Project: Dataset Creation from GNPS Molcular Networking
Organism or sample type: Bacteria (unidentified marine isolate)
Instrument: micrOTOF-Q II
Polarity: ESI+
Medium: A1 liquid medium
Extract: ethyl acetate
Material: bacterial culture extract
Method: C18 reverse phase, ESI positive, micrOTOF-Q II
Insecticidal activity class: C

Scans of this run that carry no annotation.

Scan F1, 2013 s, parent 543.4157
[
> 109.096/15
> 264.763/18
> 275.074/24
> 276.073/14
> 325.114/13
> 329.216/17
> 331.141/49
> 371.245/13
> 376.364/13
> 387.187/30
> 429.303/12
> 432.128/13
> 443.253/75
> 444.267/20
> 475.308/12
> 480.106/14
> 495.813/13
> 499.335/135
> 500.330/41
> 500.498/12
> 504.677/20
> 522.448/12
> 524.408/15
> 525.408/17
> 527.392/18
> 541.439/125
> 541.797/14
> 543.422/1000
]

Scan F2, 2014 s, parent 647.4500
[
> 130.040/24
> 181.993/12
> 266.173/19
> 269.227/11
> 281.128/12
> 283.254/20
> 284.337/17
> 286.264/12
> 287.114/14
> 291.251/18
> 293.116/12
> 297.236/11
> 330.752/15
> 351.809/16
> 382.292/14
> 446.807/17
> 484.935/11
> 485.339/17
> 505.336/16
> 506.578/12
> 512.306/12
> 590.398/13
> 613.448/11
> 627.448/11
> 627.616/11
> 643.536/12
> 645.492/107
> 647.444/1000
]

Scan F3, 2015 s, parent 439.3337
[
> 117.085/10
> 149.884/6
> 311.241/10
> 324.374/25
> 359.243/16
> 399.173/31
> 399.269/13
> 399.440/13
> 400.269/10
> 401.217/8
> 406.006/6
> 420.284/16
> 422.329/23
> 424.374/13
> 427.487/9
> 436.022/8
> 437.092/14
> 437.319/95
> 439.340/1000
]

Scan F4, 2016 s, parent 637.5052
[
> 95.080/34
> 99.047/26
> 107.077/34
> 111.118/22
> 273.179/38
> 309.275/1000
> 310.279/193
> 311.281/51
> 317.803/27
> 342.202/25
> 357.763/24
> 365.242/46
> 403.230/26
> 415.143/21
> 433.244/25
> 486.160/32
> 548.815/23
> 573.047/24
> 621.487/30
> 623.490/34
> 634.492/50
> 637.507/259
]

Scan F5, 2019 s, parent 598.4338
[
> 101.069/38
> 102.124/235
> 107.082/31
> 272.188/17
> 280.690/22
> 294.199/20
> 294.690/17
> 310.282/23
> 315.170/42
> 327.216/20
> 340.223/16
> 350.262/20
> 357.337/19
> 415.250/25
> 420.417/17
> 473.112/16
> 499.321/20
> 507.798/17
> 518.915/20
> 581.467/17
> 583.217/20
> 583.422/17
> 594.092/24
> 595.376/26
> 596.380/50
> 596.773/19
> 596.920/35
> 598.431/1000
]

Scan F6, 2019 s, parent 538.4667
[
> 125.136/144
> 259.170/78
> 271.275/110
> 285.278/149
> 298.337/86
> 300.146/72
> 312.792/77
> 313.366/61
> 314.328/110
> 326.864/59
> 327.200/218
> 329.312/302
> 331.144/58
> 351.331/74
> 356.212/59
> 384.228/82
> 387.360/109
> 388.364/61
> 406.309/61
> 407.721/88
> 443.282/110
> 499.331/230
> 500.342/67
> 521.425/179
> 522.453/64
> 535.325/77
> 536.209/72
> 536.605/1000
]

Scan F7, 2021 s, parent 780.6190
[
> 255.230/361
> 256.233/89
> 283.253/24
> 299.267/19
> 304.167/25
> 315.293/21
> 386.206/23
> 389.290/20
> 390.207/18
> 393.195/20
> 405.278/19
> 410.767/22
> 418.793/17
> 485.000/22
> 505.313/25
> 508.264/16
> 535.390/16
> 560.445/17
> 564.396/17
> 581.432/16
> 608.375/20
> 628.341/17
> 687.736/18
> 738.544/16
> 745.860/20
> 759.312/17
> 763.605/18
> 780.610/1000
]

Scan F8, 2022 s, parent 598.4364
[
> 97.063/32
> 101.066/94
> 102.124/1000
> 109.112/27
> 119.072/26
> 131.103/28
> 254.148/33
> 273.168/44
> 284.095/28
> 298.232/31
> 300.283/34
> 312.244/25
> 334.256/36
> 374.089/26
> 387.203/25
> 400.679/29
> 415.245/45
> 418.882/27
> 471.078/29
> 552.456/42
> 553.315/48
> 573.346/28
> 596.020/31
> 596.370/64
> 596.497/40
> 596.767/30
> 596.905/45
> 598.436/874
]

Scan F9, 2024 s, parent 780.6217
[
> 95.078/16
> 109.101/36
> 117.098/30
> 229.210/16
> 255.238/195
> 256.234/61
> 257.223/34
> 283.249/20
> 295.177/13
> 300.965/22
> 315.244/13
> 327.785/18
> 339.277/13
> 357.180/13
> 360.233/19
> 361.274/13
> 369.269/13
> 387.308/33
> 401.427/13
> 413.362/15
> 432.280/14
> 641.467/15
> 647.428/13
> 664.463/26
> 700.500/14
> 737.478/19
> 778.555/14
> 780.614/1000
]

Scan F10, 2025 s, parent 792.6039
[
> 101.065/66
> 111.114/33
> 130.158/1000
> 131.157/110
> 279.176/31
> 295.200/31
> 331.203/30
> 355.067/31
> 361.219/21
> 391.262/22
> 421.230/24
> 487.313/30
> 496.256/23
> 497.336/33
> 624.598/23
> 663.488/36
> 665.447/40
> 691.485/25
> 700.152/37
> 782.519/21
]

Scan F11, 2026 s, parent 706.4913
[
> 117.088/31
> 327.075/123
> 383.138/307
> 384.135/68
> 385.155/22
> 439.203/551
> 440.209/165
> 441.191/20
> 495.264/404
> 496.267/163
> 551.319/23
> 607.384/258
> 608.395/81
> 663.451/1000
> 664.457/486
> 665.460/121
> 666.450/24
> 703.517/22
> 704.517/23
> 706.498/46
]

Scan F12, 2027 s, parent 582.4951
[
> 97.098/13
> 117.089/13
> 299.291/19
> 301.272/540
> 302.275/113
> 303.281/16
> 319.276/35
> 320.287/18
> 359.313/109
> 360.320/37
> 371.222/21
> 377.316/15
> 417.350/26
> 418.355/18
> 565.466/19
> 582.492/1000
]
